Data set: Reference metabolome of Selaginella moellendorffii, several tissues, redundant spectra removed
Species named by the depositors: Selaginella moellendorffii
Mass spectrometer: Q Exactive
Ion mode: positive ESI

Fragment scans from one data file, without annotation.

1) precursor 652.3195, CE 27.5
240.134 (999), 84.056 (375), 222.123 (46), 72.082 (34), 163.039 (28), 176.118 (22), 194.129 (10)

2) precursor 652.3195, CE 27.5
240.134 (999), 84.056 (424), 222.124 (49), 163.039 (21), 176.118 (16), 194.129 (16), 413.193 (13), 178.135 (11)

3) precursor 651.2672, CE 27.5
651.267 (999), 452.182 (540), 406.176 (369), 408.192 (145), 285.123 (119), 315.097 (101), 621.255 (73), 362.188 (61), 380.196 (60), 426.202 (41), 287.103 (40), 313.082 (37), 261.088 (33), 172.097 (26), 382.213 (24), 422.208 (23), 514.184 (20), 154.050 (10)

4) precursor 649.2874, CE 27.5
619.276 (999), 426.202 (764), 235.108 (670), 649.286 (512), 275.139 (415), 440.220 (367), 321.145 (350), 249.123 (307), 380.196 (211), 319.130 (177), 587.249 (132), 458.228 (116), 162.055 (64), 234.100 (58), 170.096 (57), 396.156 (53), 248.116 (50), 287.103 (47)

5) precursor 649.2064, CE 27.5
223.042 (999), 192.078 (651), 649.203 (619), 199.041 (285), 224.050 (277), 191.070 (207), 161.060 (190), 385.074 (113), 545.198 (111), 193.087 (98), 184.020 (94), 457.095 (82), 160.052 (79), 72.081 (76), 131.049 (72), 132.057 (61), 167.070 (56), 501.205 (54)

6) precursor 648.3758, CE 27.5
585.380 (999), 186.091 (912), 187.099 (356), 218.142 (291), 160.076 (273), 174.091 (83), 217.134 (69), 200.108 (50), 232.157 (47), 86.097 (44), 201.115 (42), 170.096 (40), 269.202 (37), 202.111 (24), 203.119 (22), 368.210 (22), 570.357 (21), 213.139 (20)

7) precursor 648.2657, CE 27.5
105.070 (999), 122.097 (513), 79.055 (20), 103.055 (13)

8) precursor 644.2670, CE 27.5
254.114 (999), 84.056 (255), 194.081 (46), 208.108 (32), 236.103 (22)

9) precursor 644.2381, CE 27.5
163.075 (999), 137.060 (597), 361.164 (339), 313.143 (287), 175.075 (195), 131.049 (93), 189.091 (93), 644.234 (85), 325.144 (75), 331.154 (44), 177.091 (38), 135.081 (34), 482.182 (34), 343.155 (32), 281.118 (30), 295.134 (29), 157.065 (19), 107.086 (18)

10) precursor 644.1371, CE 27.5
402.068 (999), 644.137 (535), 312.072 (493), 342.047 (385), 269.054 (353), 400.052 (346), 239.043 (301), 268.046 (260), 600.148 (238), 372.057 (217), 298.056 (163), 240.051 (68), 265.078 (68), 340.068 (67), 267.039 (43), 340.031 (40), 72.082 (35), 270.063 (35)

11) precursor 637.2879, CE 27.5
637.288 (999), 450.202 (430), 406.175 (328), 619.280 (142), 436.186 (105), 380.197 (74), 505.210 (74), 575.252 (68), 392.197 (56), 362.188 (50), 336.135 (45), 420.227 (41), 350.152 (33), 390.181 (32), 424.227 (18), 261.087 (17), 378.182 (17), 465.227 (16)

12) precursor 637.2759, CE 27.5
167.070 (999), 177.055 (300), 211.097 (182), 145.029 (161), 193.086 (49), 233.128 (39), 637.276 (29), 387.143 (21), 105.070 (11), 117.033 (11), 181.086 (10)
